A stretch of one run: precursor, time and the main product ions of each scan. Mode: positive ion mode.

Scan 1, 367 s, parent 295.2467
**Vs (over 70%)** 277.216
**S (30 to 70%)** 151.112 231.209
**M (10 to 30%)** 93.068 133.103 149.095 153.090 160.991 163.147 178.999 249.218 259.206 278.219 279.221
**W (up to 10%)** 105.029 108.083 110.099 111.082 137.092 159.112 175.148 192.110

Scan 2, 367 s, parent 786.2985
**Vs (over 70%)** 444.097 462.108
**S (30 to 70%)** 463.112
**M (10 to 30%)** 105.032 106.036 160.993 163.079 197.009 320.049 381.106 399.110 445.100 446.103 464.111
**W (up to 10%)** 99.078 179.002 210.961 301.037 323.056 442.134 443.075 498.892

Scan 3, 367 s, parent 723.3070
**Vs (over 70%)** 381.109
**M (10 to 30%)** 382.112 383.108

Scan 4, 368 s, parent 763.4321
**Vs (over 70%)** 421.232
**M (10 to 30%)** 365.137 422.239
**W (up to 10%)** 160.991 179.000 203.041 283.027 321.142 366.135 417.083 419.072 435.081 437.083 445.114 760.231

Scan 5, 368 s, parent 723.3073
**Vs (over 70%)** 381.110
**M (10 to 30%)** 382.113 383.112
**W (up to 10%)** 362.125

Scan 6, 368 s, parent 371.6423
**Vs (over 70%)** 105.033 163.076 370.113
**M (10 to 30%)** 106.037 309.097
**W (up to 10%)** 164.081 176.017 176.995 191.015 193.167 198.034 223.167 257.004 275.031 312.069 335.289 340.332 343.151 347.070 348.149 361.195 369.335

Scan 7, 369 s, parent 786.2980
**Vs (over 70%)** 444.093 462.106
**M (10 to 30%)** 105.033 163.075 164.075 179.009 197.013 200.028 301.039 445.096 463.111 466.092
**W (up to 10%)** 106.039 115.006 115.082 129.935 191.097 196.972 235.026 299.215 340.065 470.201

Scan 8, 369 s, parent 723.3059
**Vs (over 70%)** 381.109
**M (10 to 30%)** 275.217 382.115 383.116
**W (up to 10%)** 163.076 183.086 185.128 199.104 211.174 217.119 220.959 227.030 235.047 255.054 326.191 331.082 351.996 363.231 366.140 382.172 383.172 438.075

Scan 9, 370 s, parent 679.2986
**Vs (over 70%)** 365.136
**S (30 to 70%)** 337.105
**M (10 to 30%)** 366.138
**W (up to 10%)** 338.107

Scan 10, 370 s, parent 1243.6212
**Vs (over 70%)** 883.400 1063.479 1123.494 1183.505 1184.512
**S (30 to 70%)** 222.140 276.185 299.181 301.197 381.258 441.277 622.349 681.369 943.416 944.465 1003.455 1064.461 1065.488 1240.573
**M (10 to 30%)** 180.090 377.244 621.341

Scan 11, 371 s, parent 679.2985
**Vs (over 70%)** 365.136
**S (30 to 70%)** 337.105
**M (10 to 30%)** 366.138
**W (up to 10%)** 338.107 367.146

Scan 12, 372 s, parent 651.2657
**Vs (over 70%)** 337.104
**M (10 to 30%)** 295.230 338.109
**W (up to 10%)** 137.977 149.056 149.100 155.083 213.022 225.060 279.074 303.169 315.111 320.189 336.186 337.185 339.112 352.186 360.036 365.144 369.147 390.705 648.436

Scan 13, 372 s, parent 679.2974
**Vs (over 70%)** 365.136
**S (30 to 70%)** 337.104
**M (10 to 30%)** 338.107 366.139
**W (up to 10%)** 145.099

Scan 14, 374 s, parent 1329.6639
**Vs (over 70%)** 1209.533
**S (30 to 70%)** 247.152 1149.492 1269.555 1270.552 1325.643
**M (10 to 30%)** 133.098 233.128 273.160 274.170 277.193 327.158 528.315 849.390 850.416 970.436 1029.466 1090.493 1150.502 1210.531 1324.655 1327.549

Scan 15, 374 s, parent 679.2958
**Vs (over 70%)** 365.136
**S (30 to 70%)** 337.104
**M (10 to 30%)** 338.111 366.140
**W (up to 10%)** 339.108 367.151 677.278

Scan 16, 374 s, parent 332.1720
**Vs (over 70%)** 149.059
**S (30 to 70%)** 105.035
**M (10 to 30%)** 150.065
**W (up to 10%)** 106.039 131.976 133.098 161.095 167.106 188.864 209.114 257.227 260.179 287.103 293.216 307.209 308.884 313.210 315.122 315.192 330.218

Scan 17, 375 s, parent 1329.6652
**Vs (over 70%)** 1209.520
**S (30 to 70%)** 209.137 647.372 707.377 1149.505 1269.532 1270.556 1271.550 1325.618
**M (10 to 30%)** 208.114 208.981 337.126 790.388 909.438 944.859 1029.454 1090.501 1151.514 1210.526 1211.536 1324.597 1326.632

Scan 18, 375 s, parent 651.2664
**Vs (over 70%)** 337.104
**M (10 to 30%)** 338.106
**W (up to 10%)** 123.052 130.076 137.096 148.104 177.109 207.151 251.182 279.256 293.172 325.168 334.168 336.222 337.006 337.177 339.096 365.131 415.679 418.192 537.531 648.464

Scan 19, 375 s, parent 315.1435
**Vs (over 70%)** 149.060
**S (30 to 70%)** 105.034
**M (10 to 30%)** 150.063
**W (up to 10%)** 106.036 113.052 123.998 128.002 166.988 198.151 245.143 245.227 278.223 279.218 280.231 297.230 309.125 313.050

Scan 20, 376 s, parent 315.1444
**Vs (over 70%)** 149.059
**M (10 to 30%)** 105.033 150.063
**W (up to 10%)** 106.038 109.102 133.100 141.094 177.095 177.164 178.998 183.137 189.167 201.154 219.210 223.066 241.091 260.070 263.235 295.157

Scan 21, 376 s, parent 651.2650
**Vs (over 70%)** 337.104
**S (30 to 70%)** 338.105
**M (10 to 30%)** 339.120
**W (up to 10%)** 109.064 149.059 198.109 218.201 233.082 268.992 285.055 294.041 309.175 319.195 337.199 338.021 365.139 414.204 435.283 474.739 549.817 571.349 639.433

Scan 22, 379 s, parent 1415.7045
**Vs (over 70%)** 1355.574
**S (30 to 70%)** 107.087 337.104 937.429 1116.490 1175.520 1236.572 1295.561 1296.577 1297.567 1356.602 1412.667 1413.653
**M (10 to 30%)** 247.144 377.198 487.245 606.360 702.787 734.409 1115.497 1235.582 1236.519

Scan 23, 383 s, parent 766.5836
**Vs (over 70%)** 133.083 749.510
**S (30 to 70%)** 145.107 149.061 227.168 233.991 247.208 291.221 386.292 475.719 483.325 484.161 530.295 549.920 571.226 571.283 668.814 685.374 732.277 750.471 751.515 763.833

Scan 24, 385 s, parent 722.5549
**Vs (over 70%)** 379.156
**S (30 to 70%)** 365.135 366.139 705.477
**M (10 to 30%)** 109.099 133.061 146.109 147.075 147.104 149.061 163.106 222.147 243.152 247.204 335.255 363.708 380.162 381.105 408.270 549.896 596.573 706.483

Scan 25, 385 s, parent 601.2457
**Vs (over 70%)** 365.136
**S (30 to 70%)** 261.109 593.919
**M (10 to 30%)** 105.034 163.074 177.112 195.104 204.135 230.162 243.158 251.141 259.164 274.173 276.158 342.110 343.107 354.204 362.045 366.137 521.227 576.818 596.384

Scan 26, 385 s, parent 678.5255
**Vs (over 70%)** 365.136
**S (30 to 70%)** 337.104
**M (10 to 30%)** 366.141
**W (up to 10%)** 175.148 183.212 189.044 199.129 221.136 237.137 243.155 247.203 292.233 338.109 339.121 349.183 367.137 415.274 615.452 661.455 662.459

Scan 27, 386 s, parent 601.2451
**Vs (over 70%)** 365.136
**M (10 to 30%)** 221.140 243.155 261.105 262.118 267.117 267.153 295.683 345.860 366.139 431.784 505.275 543.300 571.901 593.915 594.407 598.458
**W (up to 10%)** 98.026 184.957 276.162 321.126 383.059

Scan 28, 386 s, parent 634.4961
**Vs (over 70%)** 177.115 336.260 365.138 617.424 618.424
**S (30 to 70%)** 146.109 163.115 243.142 247.209 295.696 298.727 309.191 337.105 353.213 377.221 435.876 447.275 448.233 484.217 492.278 538.837 593.595

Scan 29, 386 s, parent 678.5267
**Vs (over 70%)** 365.136
**S (30 to 70%)** 337.104
**M (10 to 30%)** 338.108 366.138 367.139 661.453 662.459
**W (up to 10%)** 109.100 183.083 229.996 259.208 298.737 307.683 363.303 379.162 523.654 538.269 663.456

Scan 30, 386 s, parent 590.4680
**Vs (over 70%)** 573.398
**S (30 to 70%)** 133.083 177.113 379.278 574.400
**M (10 to 30%)** 107.085 114.063 119.047 121.099 132.095 167.111 174.073 179.040 221.138 257.259 281.928 291.233 335.254 431.247 448.261 478.263 582.357

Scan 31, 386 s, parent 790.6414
**Vs (over 70%)** 549.780 701.344 773.557 788.584
**S (30 to 70%)** 119.088 133.089 141.073 145.102 211.146 214.123 261.142 309.199 359.202 390.210 457.326 463.289 464.236 535.970 569.217 574.795 613.284 642.286

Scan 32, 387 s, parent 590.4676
**Vs (over 70%)** 573.402
**S (30 to 70%)** 177.113
**M (10 to 30%)** 105.037 133.086 134.084 144.078 175.098 194.133 199.093 199.127 206.148 207.177 207.956 247.203 272.191 291.229 309.189 353.210 366.128 447.260 537.232 574.402

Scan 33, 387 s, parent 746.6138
**Vs (over 70%)** 729.526 744.547
**S (30 to 70%)** 111.114 175.132 379.228 730.544
**M (10 to 30%)** 132.100 143.083 177.114 183.118 189.041 263.942 265.168 274.133 315.295 366.147 409.746 413.744 476.673 582.895 607.375 744.976

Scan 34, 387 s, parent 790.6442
**Vs (over 70%)** 788.573
**S (30 to 70%)** 192.096 221.132 360.877 773.571
**M (10 to 30%)** 104.059 129.071 156.896 195.115 205.125 337.100 343.848 365.135 367.236 443.774 445.208 487.768 574.286 592.337 760.666 774.560 788.980

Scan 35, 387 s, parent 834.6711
**Vs (over 70%)** 832.598
**S (30 to 70%)** 182.100 195.115 222.075 261.133 263.122 271.257 310.186 337.130 351.161 363.178 370.011 371.106 381.213 386.421 418.030 437.231 711.315 711.591 767.795 816.476 817.578

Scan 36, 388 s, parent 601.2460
**Vs (over 70%)** 365.136
**S (30 to 70%)** 133.087 177.110
**M (10 to 30%)** 117.091 166.092 210.115 230.147 232.127 261.108 274.171 309.190 315.291 366.135 386.789 400.688 502.314 502.808 543.004 593.920 594.409 594.917 596.385

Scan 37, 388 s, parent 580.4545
**Vs (over 70%)** 163.075
**S (30 to 70%)** 133.086 149.060 337.103 341.103 571.906 572.405 574.374 578.367 578.863
**M (10 to 30%)** 127.156 177.117 193.089 221.132 347.941 365.136 399.136 429.268 482.491 483.977 503.317 574.892

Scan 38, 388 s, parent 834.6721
**Vs (over 70%)** 832.614
**S (30 to 70%)** 145.068 149.068 182.108 211.033 271.061 637.278 717.230 776.336 789.287 816.569 817.591 818.590
**M (10 to 30%)** 208.086 227.237 241.147 251.078 363.068 403.136 520.070 532.265 547.237

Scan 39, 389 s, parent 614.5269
**Vs (over 70%)** 597.460 612.469
**S (30 to 70%)** 133.087 265.164 595.443 598.463
**M (10 to 30%)** 117.092 137.135 172.979 188.102 208.137 247.928 249.166 250.058 255.165 271.103 334.845 337.100 389.798 511.653 587.305 599.457

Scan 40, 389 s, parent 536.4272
**Vs (over 70%)** 527.877 534.340
**S (30 to 70%)** 133.084 265.165 528.883 530.858 533.353 534.836
**M (10 to 30%)** 117.094 199.087 238.170 333.188 359.168 441.269 483.833 511.003 520.370 528.379 529.392 530.352 531.359 533.393

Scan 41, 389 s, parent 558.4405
**Vs (over 70%)** 261.108 549.890 550.894 556.348
**S (30 to 70%)** 102.071 139.049 196.085 221.140 279.210 285.196 295.693 299.256 301.838 399.121 458.793 520.148 525.809 550.392 552.373 552.864 555.736 556.857

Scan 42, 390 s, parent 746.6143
**Vs (over 70%)** 729.538 744.553
**S (30 to 70%)** 177.111 265.168 401.164 614.733 629.551
**M (10 to 30%)** 117.090 131.085 230.944 294.679 314.237 348.001 353.221 469.262 471.215 484.384 529.325 563.865 567.649 631.578 664.358

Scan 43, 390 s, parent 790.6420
**Vs (over 70%)** 773.562 788.578
**S (30 to 70%)** 113.135 131.072 133.100 207.006 262.204 364.836 365.147 408.941 446.291 450.814 463.161 490.354 533.267 584.749 629.352 680.761 736.442 763.888 772.519 774.564

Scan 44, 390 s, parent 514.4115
**Vs (over 70%)** 505.863
**S (30 to 70%)** 506.364 508.340
**M (10 to 30%)** 133.086 414.760 417.748 506.863 508.842 511.362 512.012 512.329 512.828
**W (up to 10%)** 124.080 226.147 233.164 320.766 342.766 386.793 415.254 488.493 497.974 506.811

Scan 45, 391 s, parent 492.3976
**Vs (over 70%)** 483.850
**S (30 to 70%)** 484.350 486.325
**M (10 to 30%)** 133.084 177.108 221.141 392.746 484.861 486.829 489.380 490.314 490.815
**W (up to 10%)** 111.076 169.192 210.110 254.141 262.127 287.681 384.233 393.749 487.330 490.404

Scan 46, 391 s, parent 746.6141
**Vs (over 70%)** 729.537
**S (30 to 70%)** 133.083 730.539 731.536 744.551
**M (10 to 30%)** 115.076 117.085 176.144 183.209 221.134 315.292 426.208 492.884 498.910 503.308 523.595 585.230 585.586 596.817 655.012 707.288 727.351

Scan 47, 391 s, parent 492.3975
**Vs (over 70%)** 483.849
**S (30 to 70%)** 484.351 486.328
**M (10 to 30%)** 133.086 177.111 243.149 283.157 384.233 393.248 485.354 486.827 487.333 489.361 490.310
**W (up to 10%)** 111.090 233.067 265.158 276.155 392.752 450.265 490.369 490.822

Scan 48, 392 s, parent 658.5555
**Vs (over 70%)** 641.478 656.487
**S (30 to 70%)** 133.085 134.088
**M (10 to 30%)** 149.064 177.113 213.028 223.146 239.141 257.189 265.165 266.166 353.224 459.281 460.288 540.884 570.352 626.388 637.513 640.449 642.486 642.534

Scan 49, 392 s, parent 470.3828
**Vs (over 70%)** 461.837
**S (30 to 70%)** 462.335 462.841 464.312 464.817
**M (10 to 30%)** 111.116 133.085 289.172 362.222 370.734 371.731 373.218 373.713 468.297
**W (up to 10%)** 243.150 261.110 319.837 364.725 453.326 462.652 463.842 468.808

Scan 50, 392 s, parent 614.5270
**Vs (over 70%)** 597.459
**S (30 to 70%)** 598.455
**M (10 to 30%)** 111.118 133.087 155.100 171.111 177.111 265.163 287.686 315.290 327.210 337.098 338.115 363.246 397.249 415.253 416.267 474.293 494.315 583.346 599.468 612.469

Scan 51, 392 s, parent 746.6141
**Vs (over 70%)** 729.539
**S (30 to 70%)** 133.086
**M (10 to 30%)** 95.050 175.095 193.070 195.120 221.143 261.123 283.168 321.875 337.097 338.113 509.976 529.211 547.338 553.441 582.722 585.240 663.933 730.538 742.443 744.539

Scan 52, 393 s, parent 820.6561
**Vs (over 70%)** 133.082 177.108 817.584
**S (30 to 70%)** 107.085 117.092 159.100 178.114 213.226 221.135 265.162 285.972 467.923 481.151 483.325 529.302 529.337 566.176 578.271 591.302 759.536 803.569 818.600

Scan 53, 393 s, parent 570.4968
**Vs (over 70%)** 553.428
**S (30 to 70%)** 133.086 371.227 554.429 568.438
**M (10 to 30%)** 177.121 225.155 235.792 271.262 299.236 465.372 551.417
**W (up to 10%)** 139.117 199.126 337.272 372.225 450.280 460.290 472.684 491.345 495.373 560.377

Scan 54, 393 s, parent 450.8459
**Vs (over 70%)** 442.303
**S (30 to 70%)** 177.114 348.722 351.199 439.824 440.325 448.333
**M (10 to 30%)** 166.087 210.119 218.104 265.162 345.243 349.221 362.220 375.200 377.227 431.813 440.824 442.803 443.305 448.838 449.341

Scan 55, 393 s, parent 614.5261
**Vs (over 70%)** 597.458
**S (30 to 70%)** 133.086 177.112 415.253 595.455 598.458
**M (10 to 30%)** 199.125 200.126 218.104 233.067 265.168 284.132 298.734 309.190 321.247 337.107 465.372 516.314 556.758 582.365 582.849 612.467

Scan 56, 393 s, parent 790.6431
**Vs (over 70%)** 773.558
**S (30 to 70%)** 774.566
**M (10 to 30%)** 117.091 133.085 177.111 222.143 271.261 272.265 309.184 315.292 351.198 775.571
**W (up to 10%)** 131.066 149.054 221.142 227.233 533.253 591.334 591.378 761.977 784.819 788.475

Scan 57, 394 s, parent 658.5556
**Vs (over 70%)** 641.481
**S (30 to 70%)** 642.487
**M (10 to 30%)** 133.084 177.112 205.147 212.135 221.138 263.145 265.170 277.098 309.189 315.284 337.107 365.136 389.288 412.754 441.271 457.253 459.279 460.283 656.503 656.912

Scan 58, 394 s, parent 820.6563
**Vs (over 70%)** 177.114 803.565 817.584
**S (30 to 70%)** 117.092 133.079 178.113 205.139 213.231 232.919 301.276 309.197 343.019 441.242 509.326 610.284 647.275 650.983 738.986 751.492 790.478 804.586 818.591

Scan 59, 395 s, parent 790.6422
**Vs (over 70%)** 773.563
**S (30 to 70%)** 133.086 774.573
**M (10 to 30%)** 118.973 184.887 202.983 212.981 219.125 233.064 265.171 271.262 315.292 316.295 374.104 406.256 533.593 592.363 673.239 689.385 704.217 775.561 788.571

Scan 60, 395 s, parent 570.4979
**Vs (over 70%)** 553.431
**S (30 to 70%)** 133.085 371.228 554.429
**M (10 to 30%)** 221.140 265.164 271.262 309.194 315.289 320.745 327.201 549.340 555.434
**W (up to 10%)** 175.098 177.109 183.212 316.292 538.339 538.850 551.412 561.309 568.439

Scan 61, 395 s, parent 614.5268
**Vs (over 70%)** 597.457 598.463
**S (30 to 70%)** 117.090 177.111 221.142 265.168 415.250
**M (10 to 30%)** 133.085 166.089 205.159 252.160 277.118 298.739 315.292 337.104 371.222 582.369 582.919 599.471 604.873 611.301 612.466

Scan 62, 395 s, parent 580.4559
**Vs (over 70%)** 571.900 572.403
**S (30 to 70%)** 133.084
**M (10 to 30%)** 117.090 166.087 177.110 221.140 263.113 267.162 296.200 339.112 361.128 365.133 383.223 527.324 541.356 549.878 562.346 570.314 574.375 577.423 578.347

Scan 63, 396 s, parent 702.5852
**Vs (over 70%)** 685.508
**S (30 to 70%)** 365.136 686.515
**M (10 to 30%)** 133.087 177.115 265.162 315.290 503.303 687.508
**W (up to 10%)** 117.091 163.074 164.084 221.135 271.265 309.182 321.208 354.207 397.239 441.268 504.310 534.277 605.424

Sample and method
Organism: Homo sapiens
Instrument: maXis
Material: skin swab
Data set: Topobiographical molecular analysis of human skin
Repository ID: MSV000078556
